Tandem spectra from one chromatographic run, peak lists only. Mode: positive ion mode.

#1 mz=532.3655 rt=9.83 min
Ion m/z, abundance %
160.969, 41
172.096, 55
177.111, 57
192.053, 41
254.146, 41
291.216, 49
317.243, 44
324.243, 66
329.251, 100
362.924, 51
395.733, 47
441.294, 40
465.214, 84
466.380, 43
468.893, 44
472.804, 47
494.187, 40
505.843, 47
529.387, 41
529.439, 38
530.460, 43
530.863, 49

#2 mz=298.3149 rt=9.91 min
Ion m/z, abundance %
132.109, 6
168.985, 5
183.140, 4
184.893, 10
236.092, 5
257.246, 5
296.333, 4
298.311, 100

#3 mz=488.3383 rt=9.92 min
Ion m/z, abundance %
135.049, 9
226.955, 7
248.119, 7
259.209, 9
284.823, 10
286.825, 9
351.198, 10
416.882, 8
421.323, 10
485.352, 7
486.251, 8
486.354, 6
488.333, 100

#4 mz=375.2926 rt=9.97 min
Ion m/z, abundance %
105.072, 79
119.087, 79
226.954, 83
231.139, 100
258.022, 69
306.886, 73
345.274, 85

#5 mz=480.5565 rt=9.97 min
Ion m/z, abundance %
193.197, 35
226.944, 22
228.261, 35
246.166, 33
326.160, 31
399.360, 31
430.164, 35
441.285, 31
441.341, 100
442.351, 44
478.370, 62

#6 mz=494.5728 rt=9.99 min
Ion m/z, abundance %
158.964, 65
226.951, 61
228.096, 52
242.283, 100
243.288, 38
244.912, 39
270.310, 40
271.317, 26
277.172, 36
288.927, 30
294.933, 35
321.268, 35
357.150, 36
359.142, 37
371.164, 38
411.284, 41
417.056, 43
430.916, 39
460.792, 38
477.378, 45
491.298, 49
492.546, 48

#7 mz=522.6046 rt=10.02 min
Ion m/z, abundance %
182.997, 5
185.886, 4
219.097, 4
226.948, 3
231.135, 5
270.319, 7
284.292, 3
320.863, 7
322.843, 3
477.234, 3
519.391, 5
519.478, 3
520.327, 4
520.399, 3
520.579, 11
522.598, 100

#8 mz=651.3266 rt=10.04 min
Ion m/z, abundance %
197.080, 15
226.949, 31
362.926, 17
379.906, 15
379.943, 15
421.236, 16
422.244, 16
461.231, 16
473.238, 18
504.244, 16
513.220, 19
531.233, 16
542.309, 15
559.267, 100
560.268, 60
578.278, 22
579.287, 15
587.265, 50
589.265, 18
633.306, 28
634.307, 35
647.449, 18

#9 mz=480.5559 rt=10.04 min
Ion m/z, abundance %
242.275, 7
256.298, 7
369.183, 6
435.318, 9
437.384, 7
439.014, 7
443.801, 6
447.073, 6
454.281, 8
461.385, 7
478.354, 15
480.550, 100

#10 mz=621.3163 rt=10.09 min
Ion m/z, abundance %
431.181, 8
433.244, 9
448.208, 7
459.212, 9
460.223, 17
461.230, 17
462.241, 10
473.232, 10
474.243, 14
489.265, 8
492.250, 9
505.221, 8
533.255, 18
534.251, 9
545.684, 7
560.247, 9
561.284, 100
562.289, 42
563.295, 21
593.283, 27
594.274, 12
619.432, 9

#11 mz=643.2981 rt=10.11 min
Ion m/z, abundance %
226.955, 7
265.084, 5
272.882, 5
277.215, 6
282.141, 8
283.269, 6
333.214, 6
426.827, 6
444.872, 6
458.858, 5
505.964, 5
506.971, 5
539.241, 6
542.236, 5
574.190, 5
604.820, 5
609.292, 6
612.282, 5
624.821, 6
627.475, 6
640.449, 7
643.289, 100

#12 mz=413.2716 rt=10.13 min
Ion m/z, abundance %
109.102, 5
143.943, 4
155.107, 4
158.191, 5
184.887, 4
187.985, 4
214.260, 4
295.108, 4
298.932, 6
301.147, 6
301.339, 4
302.103, 4
302.152, 4
317.225, 4
383.406, 4
383.819, 4
410.477, 16
411.307, 3
411.345, 6
411.473, 7
413.267, 100

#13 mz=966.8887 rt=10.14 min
Ion m/z, abundance %
226.949, 8
242.923, 7
362.919, 8
370.872, 9
371.160, 7
430.913, 7
465.198, 7
492.591, 8
494.564, 100
495.300, 34
495.570, 34
496.310, 11
496.572, 14
500.365, 7
503.102, 8
523.624, 7
570.875, 7
580.517, 7
684.399, 7
835.724, 8
853.516, 8
964.624, 7

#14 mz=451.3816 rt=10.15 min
Ion m/z, abundance %
167.145, 35
244.922, 25
251.134, 43
306.133, 27
313.285, 37
338.330, 27
381.289, 25
382.290, 27
404.908, 37
413.269, 100

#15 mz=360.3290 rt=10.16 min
Ion m/z, abundance %
109.102, 23
158.962, 35
219.014, 24
226.951, 100
267.259, 21
272.129, 24
273.763, 20
358.192, 20
358.244, 20

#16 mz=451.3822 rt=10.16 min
Ion m/z, abundance %
142.122, 48
226.221, 58
228.246, 46
236.128, 47
313.179, 56
369.225, 59
381.301, 44
383.114, 49
413.269, 33
413.313, 56
413.349, 59
449.248, 69
449.357, 100

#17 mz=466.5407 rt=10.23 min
Ion m/z, abundance %
158.963, 3
214.258, 3
226.955, 5
242.898, 3
243.286, 3
265.122, 3
386.989, 2
396.934, 4
466.534, 100

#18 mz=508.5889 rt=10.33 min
Ion m/z, abundance %
156.177, 8
177.093, 7
226.948, 11
231.039, 8
286.302, 8
297.334, 7
298.169, 9
312.145, 7
360.822, 7
473.815, 8
491.410, 7
492.421, 8
493.409, 7
506.341, 6
506.402, 7
506.577, 8
508.582, 100

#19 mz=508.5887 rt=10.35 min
Ion m/z, abundance %
123.082, 39
125.062, 47
139.078, 46
158.964, 40
235.126, 40
256.299, 44
270.316, 53
306.890, 100
310.918, 46
311.347, 38
314.283, 38
362.874, 37
368.286, 52
397.850, 47
439.149, 36
442.863, 59
483.376, 38
491.415, 73
504.975, 49
505.310, 49
506.398, 49
506.564, 61

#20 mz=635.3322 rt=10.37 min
Ion m/z, abundance %
158.962, 2
226.952, 3
362.928, 2
430.915, 1
459.217, 2
460.226, 2
461.233, 2
462.236, 1
473.232, 2
474.245, 2
498.904, 2
533.253, 1
534.256, 1
535.268, 2
561.285, 14
562.288, 10
563.300, 8
564.307, 2
589.283, 1
607.293, 2
608.292, 2
635.324, 100

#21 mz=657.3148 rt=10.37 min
Ion m/z, abundance %
225.127, 36
226.953, 68
252.877, 43
305.138, 42
338.353, 37
347.252, 35
349.112, 38
361.227, 34
380.252, 36
409.289, 38
454.876, 44
455.263, 40
479.350, 37
539.251, 52
540.255, 62
585.279, 100
586.334, 38
591.400, 39
612.248, 42
626.513, 34
653.484, 40
655.468, 56

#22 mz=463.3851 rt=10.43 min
Ion m/z, abundance %
140.079, 50
158.964, 47
170.045, 38
215.891, 53
226.946, 90
344.180, 50
425.336, 64
428.243, 58
445.380, 49
446.382, 46
460.236, 40
460.781, 48
461.757, 41
463.380, 100

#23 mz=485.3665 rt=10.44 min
Ion m/z, abundance %
161.133, 27
206.889, 23
216.924, 27
259.135, 25
269.090, 25
323.906, 37
352.795, 23
447.444, 27
468.901, 27
481.548, 22
482.291, 43
482.547, 100
482.792, 18
483.337, 22
483.578, 24

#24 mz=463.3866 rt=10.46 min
Ion m/z, abundance %
109.063, 47
125.059, 51
139.085, 68
149.059, 92
158.966, 81
221.092, 61
226.955, 60
230.909, 47
242.281, 76
270.313, 57
334.825, 59
417.376, 43
425.327, 48
430.936, 57
461.285, 100
461.400, 48

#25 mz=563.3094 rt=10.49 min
Ion m/z, abundance %
158.962, 22
226.953, 63
287.985, 17
294.940, 53
362.925, 45
430.913, 54
435.250, 71
447.215, 36
461.233, 29
462.236, 19
466.525, 21
507.269, 19
508.276, 17
517.258, 21
518.256, 20
533.257, 27
534.261, 41
535.302, 52
536.303, 24
537.281, 20
561.283, 100
561.415, 25

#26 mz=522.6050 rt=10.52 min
Ion m/z, abundance %
184.889, 52
185.889, 28
252.864, 21
270.313, 19
271.313, 26
290.174, 21
320.868, 37
382.966, 25
450.100, 25
478.875, 37
479.249, 21
489.301, 28
516.330, 22
517.864, 22
520.236, 25
520.340, 25
520.579, 100

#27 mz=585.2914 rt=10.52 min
Ion m/z, abundance %
121.100, 68
175.958, 87
185.127, 73
199.131, 59
202.097, 56
243.944, 59
255.235, 70
273.180, 98
294.936, 59
310.925, 84
313.172, 100
321.250, 56
329.240, 62
361.234, 81
362.268, 64
408.765, 60
519.047, 59
543.042, 59
582.820, 70
583.138, 49
583.416, 60

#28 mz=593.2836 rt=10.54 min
Ion m/z, abundance %
184.891, 13
252.876, 8
282.111, 8
352.896, 8
361.239, 8
362.938, 8
370.082, 8
388.848, 16
397.290, 9
421.239, 12
456.845, 8
503.242, 43
504.248, 35
521.286, 9
524.833, 11
549.282, 23
565.283, 12
589.439, 10
590.387, 8
590.450, 36
591.440, 19
593.275, 100

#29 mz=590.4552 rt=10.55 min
Ion m/z, abundance %
142.940, 19
187.106, 18
226.961, 17
238.141, 17
251.152, 22
265.099, 20
361.232, 59
405.203, 21
420.233, 28
421.238, 19
422.243, 33
448.269, 18
452.243, 20
460.376, 19
488.220, 44
503.245, 100
504.247, 36
547.250, 27
549.283, 33
550.283, 41
586.279, 23
588.554, 20

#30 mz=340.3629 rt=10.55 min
Ion m/z, abundance %
123.128, 6
160.134, 5
170.151, 5
195.107, 5
196.087, 5
214.093, 6
260.958, 6
321.318, 6
338.341, 12
340.358, 100

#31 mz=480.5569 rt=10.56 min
Ion m/z, abundance %
158.967, 59
221.814, 47
226.954, 61
228.260, 53
256.957, 49
297.196, 55
381.307, 60
388.723, 47
435.367, 53
437.342, 52
440.352, 51
441.301, 95
450.171, 63
456.039, 49
471.217, 56
477.324, 53
477.472, 51
478.357, 33
478.536, 100

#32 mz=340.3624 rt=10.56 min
Ion m/z, abundance %
95.087, 58
158.965, 49
203.059, 46
338.340, 100
338.862, 44

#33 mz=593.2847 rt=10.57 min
Ion m/z, abundance %
90.981, 30
92.057, 35
235.134, 36
250.134, 32
250.884, 31
278.143, 32
320.858, 57
321.861, 30
361.236, 40
388.851, 34
391.345, 30
421.382, 30
456.832, 41
491.224, 32
501.214, 43
503.242, 79
511.281, 34
549.274, 55
552.282, 32
552.471, 30
590.445, 100
591.425, 85

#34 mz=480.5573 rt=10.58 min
Ion m/z, abundance %
122.055, 41
135.051, 37
158.972, 45
198.037, 35
201.119, 38
217.194, 40
226.953, 44
228.273, 43
229.263, 40
256.298, 41
279.143, 36
354.374, 38
434.840, 42
439.188, 39
441.295, 100
446.779, 42
450.780, 45
475.518, 37
478.332, 26
478.509, 31

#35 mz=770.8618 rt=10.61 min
Ion m/z, abundance %
158.966, 19
226.952, 100
227.956, 11
228.951, 10
236.131, 8
277.179, 8
362.932, 20
429.946, 13
430.911, 56
431.915, 12
498.900, 43
510.302, 10
546.974, 9
566.883, 38
567.899, 13
634.879, 20
647.373, 11
666.857, 9
687.809, 10
701.647, 10
702.861, 9
716.561, 9

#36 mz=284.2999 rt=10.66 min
Ion m/z, abundance %
99.126, 94
230.867, 78
243.898, 83
251.920, 96
261.039, 100
263.886, 78
268.303, 74

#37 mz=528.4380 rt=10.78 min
Ion m/z, abundance %
73.896, 25
158.962, 46
184.893, 29
191.029, 24
226.957, 100
227.985, 22
321.864, 15
362.926, 22
376.301, 31
390.852, 24
395.299, 21
416.395, 28
430.899, 21
502.876, 20
525.624, 18
526.244, 15
526.304, 16
526.816, 24

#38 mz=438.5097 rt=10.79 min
Ion m/z, abundance %
179.109, 2
194.014, 2
214.248, 2
242.288, 3
243.286, 2
252.872, 1
253.882, 2
282.319, 2
315.155, 1
321.868, 2
333.163, 1
360.161, 2
368.301, 2
373.157, 1
392.809, 2
396.720, 1
402.249, 2
435.157, 2
436.329, 1
436.483, 2
438.503, 100

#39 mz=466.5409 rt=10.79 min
Ion m/z, abundance %
158.963, 13
194.983, 7
207.102, 6
214.254, 7
226.950, 17
230.927, 6
242.289, 8
253.949, 6
388.274, 8
419.682, 8
430.911, 5
448.443, 7
466.534, 100

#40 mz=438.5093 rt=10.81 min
Ion m/z, abundance %
135.054, 1
184.889, 1
219.182, 1
242.275, 1
268.964, 1
275.082, 1
278.187, 1
301.176, 1
320.869, 1
321.868, 2
349.845, 2
353.174, 1
369.176, 1
386.812, 1
406.720, 1
406.810, 1
413.718, 2
423.876, 1
435.252, 1
436.349, 2
436.492, 1
438.504, 100

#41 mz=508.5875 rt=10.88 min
Ion m/z, abundance %
135.049, 57
142.938, 86
157.993, 71
158.965, 91
184.892, 68
210.105, 59
227.963, 75
244.289, 70
256.301, 100
299.199, 84
332.179, 59
343.220, 55
371.163, 58
372.909, 58
395.083, 57
430.917, 63
441.295, 78
504.795, 57
504.840, 78
505.515, 58
506.391, 66
506.562, 99

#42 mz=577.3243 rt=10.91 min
Ion m/z, abundance %
226.953, 11
285.814, 7
337.178, 10
376.891, 8
433.241, 9
434.240, 8
435.266, 10
447.219, 11
477.278, 7
501.412, 7
507.274, 13
508.316, 8
534.254, 8
535.267, 51
536.270, 28
537.275, 21
574.390, 9
574.490, 9
575.387, 8
575.423, 10
575.502, 8
577.316, 100

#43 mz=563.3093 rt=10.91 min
Ion m/z, abundance %
90.980, 14
158.964, 31
171.100, 11
226.951, 65
294.937, 17
310.185, 12
362.924, 100
430.913, 34
433.195, 16
434.254, 19
435.255, 23
436.258, 17
447.218, 23
461.246, 16
489.271, 12
535.305, 16
536.296, 24
537.307, 11
549.273, 12
560.380, 16
560.485, 12
561.401, 18

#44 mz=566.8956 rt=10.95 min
Ion m/z, abundance %
90.978, 15
158.964, 42
165.173, 10
226.952, 100
227.958, 12
228.960, 8
270.314, 8
294.934, 28
311.316, 8
313.176, 9
362.927, 87
363.935, 18
409.431, 9
430.915, 79
431.914, 10
434.203, 9
533.338, 8
563.301, 51
564.305, 44
564.615, 15
565.309, 19
565.393, 12

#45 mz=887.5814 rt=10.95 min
Ion m/z, abundance %
159.973, 11
160.974, 9
226.953, 27
327.225, 9
383.060, 9
411.132, 11
434.879, 9
456.840, 9
472.339, 8
483.801, 10
515.243, 9
571.814, 11
575.257, 13
592.267, 13
593.295, 10
606.280, 9
827.548, 13
864.748, 9
883.761, 12
885.503, 11
885.558, 22
887.570, 100

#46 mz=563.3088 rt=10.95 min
Ion m/z, abundance %
158.966, 28
179.978, 8
226.953, 36
294.939, 17
362.929, 40
399.233, 8
430.913, 15
435.252, 8
436.258, 8
447.232, 11
449.211, 7
483.289, 7
498.912, 8
535.265, 23
535.305, 16
536.319, 10
537.368, 8
560.427, 12
560.467, 10
561.398, 12
561.455, 9
563.302, 100

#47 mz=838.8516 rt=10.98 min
Ion m/z, abundance %
158.962, 12
226.950, 100
227.958, 8
228.968, 8
294.954, 7
359.142, 8
361.083, 7
362.925, 32
420.359, 9
430.919, 25
434.891, 7
498.896, 17
498.935, 7
566.745, 8
566.887, 19
634.868, 17
701.383, 7
702.865, 12
704.877, 7
729.022, 8
770.851, 8
773.803, 8

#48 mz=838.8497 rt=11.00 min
Ion m/z, abundance %
158.962, 25
175.955, 8
226.952, 100
227.951, 7
263.068, 7
263.124, 7
294.933, 7
362.927, 9
430.919, 10
431.845, 6
449.188, 7
485.868, 8
498.897, 11
548.971, 7
566.888, 38
592.808, 6
634.879, 8
701.326, 7
702.532, 6
702.854, 26
770.863, 16
812.663, 7

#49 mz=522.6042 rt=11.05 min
Ion m/z, abundance %
184.889, 99
185.888, 30
187.107, 38
226.952, 58
270.311, 84
284.826, 45
295.241, 34
320.861, 59
333.239, 31
362.063, 30
386.853, 34
386.984, 31
388.854, 37
435.344, 30
456.837, 52
465.512, 32
489.297, 35
509.893, 34
518.572, 39
519.367, 81
520.378, 67
520.584, 100

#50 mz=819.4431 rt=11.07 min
Ion m/z, abundance %
226.950, 9
252.144, 3
265.161, 3
286.063, 3
291.174, 3
319.198, 5
348.250, 3
362.932, 4
378.903, 3
413.235, 3
430.911, 3
493.168, 43
494.173, 9
495.166, 28
496.169, 5
754.936, 4
789.417, 5
817.432, 88
819.435, 100

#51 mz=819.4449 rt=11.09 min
Ion m/z, abundance %
190.913, 4
226.954, 11
227.955, 4
246.132, 3
362.926, 12
376.227, 4
388.853, 3
404.376, 4
430.910, 6
431.914, 3
493.167, 24
494.168, 5
494.561, 3
495.167, 17
496.162, 4
615.780, 3
683.338, 3
788.468, 4
789.433, 5
817.433, 79
817.551, 5
819.433, 100

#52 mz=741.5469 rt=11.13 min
Ion m/z, abundance %
158.126, 8
184.889, 7
218.917, 7
226.955, 19
277.199, 7
330.256, 6
333.200, 7
336.918, 6
362.928, 7
381.301, 11
417.273, 56
418.280, 25
419.279, 11
430.909, 7
442.303, 6
498.884, 6
526.461, 6
540.880, 7
568.534, 7
638.919, 7
739.499, 9
741.538, 100

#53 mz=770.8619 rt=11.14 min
Ion m/z, abundance %
90.982, 9
158.963, 50
216.922, 9
226.951, 100
227.950, 8
240.074, 9
301.211, 9
320.872, 10
329.255, 9
336.944, 13
362.928, 40
371.171, 8
414.888, 9
430.918, 40
462.861, 8
495.171, 8
498.898, 33
514.740, 8
566.893, 16
567.908, 12
573.160, 8
634.860, 19

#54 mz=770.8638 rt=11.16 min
Ion m/z, abundance %
158.963, 18
160.976, 8
226.951, 100
227.957, 8
275.161, 8
279.154, 7
329.233, 7
353.259, 8
362.853, 7
362.927, 48
402.196, 9
413.276, 7
430.913, 53
431.921, 9
493.164, 17
498.900, 69
537.832, 8
556.815, 8
566.884, 69
634.874, 19
697.051, 7
728.893, 7

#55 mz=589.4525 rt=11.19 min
Ion m/z, abundance %
133.097, 26
148.069, 31
184.897, 26
226.950, 26
249.144, 26
276.937, 26
303.176, 35
313.185, 26
320.869, 43
362.237, 29
381.296, 33
386.855, 35
398.827, 28
421.898, 40
454.825, 32
473.372, 27
478.853, 32
584.811, 29
585.413, 27
586.462, 53
587.398, 45
587.546, 100

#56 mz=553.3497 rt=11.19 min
Ion m/z, abundance %
174.104, 7
200.956, 9
235.049, 10
256.263, 7
308.243, 7
310.266, 9
350.262, 7
441.209, 17
455.305, 7
485.351, 7
495.914, 7
497.276, 100
498.281, 49
498.910, 7
499.288, 9
500.290, 10
518.327, 8
550.628, 7
551.352, 10
551.479, 7
551.628, 8
553.352, 7

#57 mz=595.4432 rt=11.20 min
Ion m/z, abundance %
54.906, 7
137.138, 8
184.888, 9
215.059, 7
226.952, 16
254.279, 7
294.936, 11
295.949, 7
301.176, 8
317.214, 7
341.243, 7
388.848, 12
441.215, 19
456.830, 8
457.844, 7
493.417, 8
497.173, 7
497.278, 100
498.285, 22
499.275, 13
553.341, 22
554.340, 13

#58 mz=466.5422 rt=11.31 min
Ion m/z, abundance %
128.073, 8
158.970, 9
226.952, 9
227.955, 9
242.284, 9
253.144, 8
265.965, 10
335.229, 9
409.333, 9
414.945, 8
463.786, 9
464.526, 13
466.535, 100

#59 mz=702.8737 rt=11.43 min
Ion m/z, abundance %
158.965, 35
159.978, 8
174.008, 8
184.892, 8
226.952, 100
227.958, 14
235.129, 7
279.188, 7
294.936, 8
362.208, 7
362.928, 18
376.092, 8
430.915, 94
431.909, 7
432.922, 15
481.820, 8
487.420, 7
498.902, 17
566.889, 24
665.923, 8
698.973, 11
699.552, 8

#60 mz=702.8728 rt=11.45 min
Ion m/z, abundance %
158.963, 50
221.919, 10
226.952, 100
227.027, 9
227.954, 9
294.937, 12
362.927, 24
364.867, 9
430.914, 69
431.915, 13
494.565, 8
498.905, 16
525.014, 9
566.889, 17
631.449, 8
634.860, 11
636.998, 8
698.994, 9
699.472, 8
699.552, 8
700.598, 8
702.883, 8

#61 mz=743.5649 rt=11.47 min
Ion m/z, abundance %
139.108, 7
158.968, 7
226.950, 28
227.961, 9
242.921, 7
345.192, 6
359.225, 7
362.929, 9
363.269, 6
370.198, 7
382.300, 6
411.870, 7
419.289, 39
420.294, 12
472.911, 14
498.907, 7
518.200, 9
608.878, 7
610.860, 7
673.523, 7
741.527, 8
743.555, 100

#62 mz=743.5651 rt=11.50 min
Ion m/z, abundance %
200.948, 3
223.083, 2
226.951, 3
235.129, 2
242.925, 2
252.881, 2
278.180, 4
291.169, 4
307.163, 3
419.289, 33
420.288, 8
421.291, 3
429.348, 3
472.904, 7
498.902, 3
600.887, 2
673.608, 2
675.483, 4
695.829, 2
713.531, 4
714.543, 4
743.556, 100

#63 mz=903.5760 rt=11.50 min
Ion m/z, abundance %
158.963, 14
226.952, 71
362.925, 22
430.914, 23
492.240, 19
505.224, 17
515.239, 16
516.251, 17
519.241, 15
520.242, 54
521.248, 21
575.267, 45
576.266, 23
593.269, 18
606.285, 48
607.289, 22
634.874, 21
661.295, 41
662.305, 17
702.862, 16
770.851, 27
903.563, 100

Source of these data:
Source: Cyanobacteria
Acquired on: maXis
Preparation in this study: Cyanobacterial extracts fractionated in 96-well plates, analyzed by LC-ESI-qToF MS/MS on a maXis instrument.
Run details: method: LC-ESI-qToF MS/MS, maXis
Dataset: Cyanobacteria
Accession: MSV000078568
